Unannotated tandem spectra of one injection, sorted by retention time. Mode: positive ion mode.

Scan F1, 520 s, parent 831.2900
strong (>30%): 426.3270 640.9208 699.0627 718.4521 742.3280 758.3755 795.4265 812.3219 813.3501 814.2318

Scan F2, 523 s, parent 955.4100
strong (>30%): 922.4227
medium (5-30%): 713.5724 792.3340 841.1814 890.4778 923.5953 936.4430 937.3604
weak (<5%): 824.2698 904.9214

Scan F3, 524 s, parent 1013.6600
strong (>30%): 980.3499
medium (5-30%): 689.5208 698.5339 851.4524 881.2405 899.2233 976.4998 981.5280 994.3654 995.4385

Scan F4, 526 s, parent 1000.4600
strong (>30%): 674.5676 852.4106 855.5950 954.8979 955.9397 968.2471 973.0602 981.7052 982.6980 983.7405

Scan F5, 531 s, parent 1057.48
strong (>30%): 735.5083 829.7970 856.8495 943.6847 974.4749 975.7303 995.5616 1020.4399 1021.5902 1039.7178

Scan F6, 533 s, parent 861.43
strong (>30%): 459.5146 842.3510 843.1693 844.5447
medium (5-30%): 473.2951 730.3572 785.3044 790.4855 816.2318 828.3195

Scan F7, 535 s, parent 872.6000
strong (>30%): 414.0979 565.4412 641.2327 758.7349 827.3097 835.6260 839.5065 840.4735 854.1881 855.4092

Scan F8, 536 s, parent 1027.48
strong (>30%): 913.2700 994.2998
medium (5-30%): 896.2688 914.4148 944.2592 946.3470 995.2814 996.3083 1008.2883 1009.2601

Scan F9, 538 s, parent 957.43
strong (>30%): 924.3552
medium (5-30%): 784.5632 811.1803 843.4832 892.2452 906.5701 910.3723 925.5253 938.2322 939.0869

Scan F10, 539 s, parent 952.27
strong (>30%): 723.4493 838.4775 839.2002 907.6141 919.4969 920.3892 933.4496 934.3743
medium (5-30%): 707.1968 804.6786

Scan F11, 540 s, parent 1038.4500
strong (>30%): 924.8539 1005.3672 1006.3562
medium (5-30%): 404.7897 957.7809 960.8275 979.5748 1002.3353 1020.5818 1024.6735

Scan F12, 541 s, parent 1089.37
strong (>30%): 819.3922 900.6239 974.8304 986.3851 1013.6049 1043.6946 1052.5657 1069.7372 1070.5074 1071.9489

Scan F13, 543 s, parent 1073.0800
strong (>30%): 873.6765 1036.1868 1055.0543
medium (5-30%): 885.3323 926.7749 950.0750 960.0912 960.7902 997.6833 1056.3433

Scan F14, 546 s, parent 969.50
strong (>30%): 855.1862 932.5031 936.3235
medium (5-30%): 837.1473 904.3254 924.2676 933.7084 937.3491 950.5353 951.5359

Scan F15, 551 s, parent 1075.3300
strong (>30%): 426.1769 546.3350 944.2717 961.2512 969.5291 1029.5986 1038.4894 1055.7482 1056.4957 1057.5267

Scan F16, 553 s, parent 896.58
strong (>30%): 783.2290
medium (5-30%): 606.5760 765.2002 766.3411 821.3351 852.4596 859.6719 864.3888 877.2151 878.1013

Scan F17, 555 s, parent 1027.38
strong (>30%): 913.1354 994.2487 995.2020
medium (5-30%): 895.2615 896.2803 914.3311 962.3456 980.2908 996.2327 1008.3134

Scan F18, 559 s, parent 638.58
strong (>30%): 599.2886 601.3287 602.3574 619.3246 620.3522
medium (5-30%): 580.2651 593.3872 600.3305 605.3605 628.7615

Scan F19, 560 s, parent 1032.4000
strong (>30%): 999.0841 1000.3876
medium (5-30%): 778.0980 868.4919 900.8320 901.4785 919.3341 967.3689 995.5458 1013.4646

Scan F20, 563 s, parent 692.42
strong (>30%): 571.5784 576.2958 611.4024 633.1606 655.3747 656.3273 659.3229 673.2819 674.3486
medium (5-30%): 227.2764

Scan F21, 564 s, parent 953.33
strong (>30%): 821.1440 822.1283 839.3368 915.8159 920.3578 935.2802
medium (5-30%): 702.0839 914.2396 921.4144 934.4696

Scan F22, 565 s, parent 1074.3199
strong (>30%): 529.2816 861.3185 873.8793 961.4938 962.4490 998.9755 1038.3015 1054.7721
medium (5-30%): 1036.1952 1055.5895

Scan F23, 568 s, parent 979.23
strong (>30%): 865.1996 961.3071
medium (5-30%): 672.3561 848.0482 866.2888 934.3330 942.4371 945.3417 946.5052 960.2134

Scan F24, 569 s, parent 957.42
strong (>30%): 924.4371 925.5002 939.3309
medium (5-30%): 459.3453 825.2880 892.3162 910.3119 913.0664 920.4526 938.2693

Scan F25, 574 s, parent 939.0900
strong (>30%): 791.0471 807.2574 825.3214 826.3993 848.0132 900.1609 906.4066 919.6306 920.5347 921.3499

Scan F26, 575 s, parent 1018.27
strong (>30%): 588.3981 904.6052 905.4070 913.0975 959.7992 969.6727 982.4431 998.7566 1000.3940
medium (5-30%): 925.6420

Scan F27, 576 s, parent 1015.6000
strong (>30%): 629.6366 852.2979 883.3959 884.4423 901.2156 944.4138 954.4276 978.3082 982.2333 996.3448

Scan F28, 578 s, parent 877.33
strong (>30%): 459.3785 745.3746 844.3041 859.3549
medium (5-30%): 442.1411 731.3436 763.1857 827.0325 840.6223 858.3489

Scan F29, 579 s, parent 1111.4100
strong (>30%): 703.0020 1030.7621 1035.8401 1049.7042 1063.9701 1066.1326 1067.7677 1091.5188 1092.7238
medium (5-30%): 1009.1049

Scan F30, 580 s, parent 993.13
strong (>30%): 879.2610 880.2239 960.2347 974.2935 975.3600
medium (5-30%): 861.3193 862.1345 948.3207 956.4377 961.3147

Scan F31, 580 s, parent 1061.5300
strong (>30%): 531.2928 873.9137 941.0023 947.1837 947.8667 987.8004 1007.4404 1024.6859 1042.6061 1043.5388

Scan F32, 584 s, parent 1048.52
strong (>30%): 682.5186 941.5586 990.3557 1001.4598 1011.3359 1012.4489 1015.4773 1016.1901 1031.1761 1033.5797

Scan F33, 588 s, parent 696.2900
strong (>30%): 389.4813 551.6559 582.1973 613.5110 651.7017 652.5035 663.7965 677.2627 678.2560
medium (5-30%): 264.0893

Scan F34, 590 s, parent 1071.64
strong (>30%): 690.5048 954.2777 962.8577 1008.9047 1012.3302 1013.1123 1026.7526 1030.6879 1034.7433 1052.3176

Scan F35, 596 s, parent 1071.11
strong (>30%): 952.4615 954.1598 970.3966 1023.4476 1026.3645 1040.2170 1052.1301 1053.3219
medium (5-30%): 838.4425 1017.7820

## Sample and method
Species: Pseudoalteromonas sp. OT59 and Penicillium citrinum
Acquired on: LTQ FT
Treatment: co-culture
Title: Interaction between Pseudoalteromonas sp OT59 and Penicillium citrinum
